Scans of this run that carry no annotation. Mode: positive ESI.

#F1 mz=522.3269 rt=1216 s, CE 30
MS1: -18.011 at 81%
77.935, 169
88.112, 1000
102.128, 528
253.865, 174

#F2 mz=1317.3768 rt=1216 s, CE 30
171.536, 1000
847.476, 985

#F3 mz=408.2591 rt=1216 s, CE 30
88.112, 1000
99.915, 441
350.919, 413
363.044, 405

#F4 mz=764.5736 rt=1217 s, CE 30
88.112, 35
95.086, 15
102.127, 1000
103.131, 16
109.101, 15
369.735, 11
448.667, 10
479.408, 25
491.410, 15
507.441, 38
535.473, 40
563.506, 39
569.153, 11

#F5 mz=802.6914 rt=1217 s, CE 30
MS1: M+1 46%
88.112, 643
95.085, 646
109.101, 451
146.153, 440
184.073, 1000
221.212, 508
517.428, 984
575.506, 640

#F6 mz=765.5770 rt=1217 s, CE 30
85.101, 16
95.085, 23
102.127, 1000
103.131, 99
109.101, 34
479.412, 28
507.441, 83
523.474, 43
535.469, 20
536.478, 22

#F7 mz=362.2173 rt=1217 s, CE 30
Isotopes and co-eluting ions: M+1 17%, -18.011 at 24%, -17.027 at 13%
84.958, 419
88.112, 1000
143.257, 391
171.704, 389
239.978, 382
343.471, 427

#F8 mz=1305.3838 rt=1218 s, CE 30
166.051, 877
291.784, 986
314.883, 884
324.199, 1000

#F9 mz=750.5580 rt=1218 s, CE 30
88.112, 1000
102.127, 22

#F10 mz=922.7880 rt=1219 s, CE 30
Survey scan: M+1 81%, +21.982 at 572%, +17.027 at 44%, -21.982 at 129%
109.102, 936
121.100, 725
604.534, 1000
750.177, 628

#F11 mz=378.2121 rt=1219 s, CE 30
63.095, 387
88.112, 1000
277.105, 341
283.928, 382

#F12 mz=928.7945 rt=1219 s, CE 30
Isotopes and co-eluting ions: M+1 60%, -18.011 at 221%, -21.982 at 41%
102.127, 403
184.074, 343
308.786, 193
325.275, 276
508.845, 220
589.516, 1000
591.531, 244
731.899, 184
792.774, 210

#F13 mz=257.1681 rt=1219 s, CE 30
58.913, 100
80.896, 109
257.167, 1000

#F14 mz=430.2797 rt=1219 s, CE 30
88.112, 1000
102.127, 360
242.035, 161
359.003, 213

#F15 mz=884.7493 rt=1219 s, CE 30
115.140, 496
260.921, 515
561.494, 1000
564.491, 810

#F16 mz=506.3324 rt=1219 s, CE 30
67.525, 87
76.506, 81
88.112, 1000
102.128, 166
141.708, 102
208.484, 84
305.724, 98

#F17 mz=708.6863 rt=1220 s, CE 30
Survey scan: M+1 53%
88.112, 1000
341.744, 557
376.451, 529
495.270, 838
551.328, 764

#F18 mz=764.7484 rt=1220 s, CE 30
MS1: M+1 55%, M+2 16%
88.112, 48
90.951, 11
102.127, 1000
103.131, 34
459.423, 12
535.466, 13

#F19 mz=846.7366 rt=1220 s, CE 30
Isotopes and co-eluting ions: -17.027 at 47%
112.695, 744
116.666, 731
121.315, 788
152.589, 682
184.075, 1000
250.981, 782
316.425, 834

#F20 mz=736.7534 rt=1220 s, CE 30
88.112, 1000
104.048, 191
104.231, 170

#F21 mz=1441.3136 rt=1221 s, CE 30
154.692, 884
156.025, 876
161.705, 959
223.766, 1000
324.676, 913

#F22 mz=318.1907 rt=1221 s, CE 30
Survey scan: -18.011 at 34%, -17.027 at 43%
73.914, 969
121.158, 1000
157.087, 963

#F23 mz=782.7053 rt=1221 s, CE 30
184.073, 695
189.107, 699
429.143, 1000
466.142, 723

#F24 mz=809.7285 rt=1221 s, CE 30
89.963, 1000
95.085, 388
200.971, 315
410.469, 360
519.440, 727
527.396, 408
541.423, 813
543.864, 339
561.488, 930
569.458, 441
583.475, 792

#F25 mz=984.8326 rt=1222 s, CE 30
123.128, 159
250.033, 175
296.294, 243
310.310, 1000
577.561, 991
591.572, 710

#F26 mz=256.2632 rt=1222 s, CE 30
91.900, 81
176.869, 87
194.010, 100
256.263, 1000

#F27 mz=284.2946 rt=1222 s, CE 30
65.379, 166
68.988, 172
78.797, 170
89.959, 190
105.762, 198
167.742, 162
284.294, 1000

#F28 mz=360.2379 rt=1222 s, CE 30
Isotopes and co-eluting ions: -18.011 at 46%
88.112, 1000
178.956, 141
199.231, 135
276.789, 117

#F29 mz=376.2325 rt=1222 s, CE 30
66.507, 154
88.112, 1000
102.127, 253
243.402, 164

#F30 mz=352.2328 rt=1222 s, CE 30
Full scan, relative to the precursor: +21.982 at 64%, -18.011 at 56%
57.228, 817
57.934, 792
59.228, 943
74.291, 755
107.114, 760
125.664, 1000
164.131, 868
232.414, 814
266.630, 983

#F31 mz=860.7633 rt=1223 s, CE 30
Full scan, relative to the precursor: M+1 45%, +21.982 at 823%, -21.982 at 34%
91.061, 987
135.754, 920
140.606, 1000

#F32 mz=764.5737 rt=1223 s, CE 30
88.112, 1000
102.127, 150

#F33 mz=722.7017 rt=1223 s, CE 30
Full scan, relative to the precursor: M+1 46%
88.112, 1000
93.378, 638
240.760, 552
369.675, 643

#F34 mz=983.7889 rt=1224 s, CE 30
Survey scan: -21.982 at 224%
310.310, 720
402.891, 433
577.557, 1000

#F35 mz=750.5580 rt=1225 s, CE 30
88.112, 1000
91.012, 22
102.127, 35
163.899, 27
233.003, 24

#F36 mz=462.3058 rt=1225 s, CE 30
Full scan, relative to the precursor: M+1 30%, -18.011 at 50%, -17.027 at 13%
88.112, 1000
102.128, 460
268.882, 147
362.315, 150

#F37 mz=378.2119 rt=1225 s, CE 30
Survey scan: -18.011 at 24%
88.112, 1000
160.843, 341
329.981, 372
351.313, 394

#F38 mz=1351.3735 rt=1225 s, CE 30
147.065, 107
149.045, 759
150.046, 55
167.055, 135
207.033, 141
221.084, 1000
222.085, 169
225.043, 693
226.044, 104
239.095, 585
240.095, 83
267.000, 134
268.001, 37
281.051, 519
282.052, 136
285.009, 334
286.012, 59
295.104, 91
296.105, 47
299.061, 834
300.062, 231
326.966, 57
341.017, 374
342.019, 138
344.976, 155
355.070, 890
356.070, 333
359.028, 607
360.030, 198
400.986, 129
415.036, 237
416.040, 47
418.995, 61
429.089, 239
430.091, 115
460.944, 36

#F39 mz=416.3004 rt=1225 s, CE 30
54.589, 124
71.536, 127
88.112, 1000
102.127, 367
119.085, 146
216.586, 118
314.442, 125

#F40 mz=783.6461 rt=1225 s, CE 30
93.023, 317
119.145, 274
171.999, 259
242.996, 258
340.421, 243
783.654, 1000

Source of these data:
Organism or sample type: Caenorhabditis elegans
Mass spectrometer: Thermo Orbitrap ID-X Tribrid
Study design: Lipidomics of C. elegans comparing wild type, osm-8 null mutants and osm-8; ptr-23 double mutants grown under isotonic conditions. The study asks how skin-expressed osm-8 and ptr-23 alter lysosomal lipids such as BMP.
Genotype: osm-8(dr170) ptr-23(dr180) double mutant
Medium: NGM plates with OP50, 51 mM NaCl
Method: positive mode lipidomics, C18
Time: day 1 adult
Material: whole worms (day 1 adults)
Data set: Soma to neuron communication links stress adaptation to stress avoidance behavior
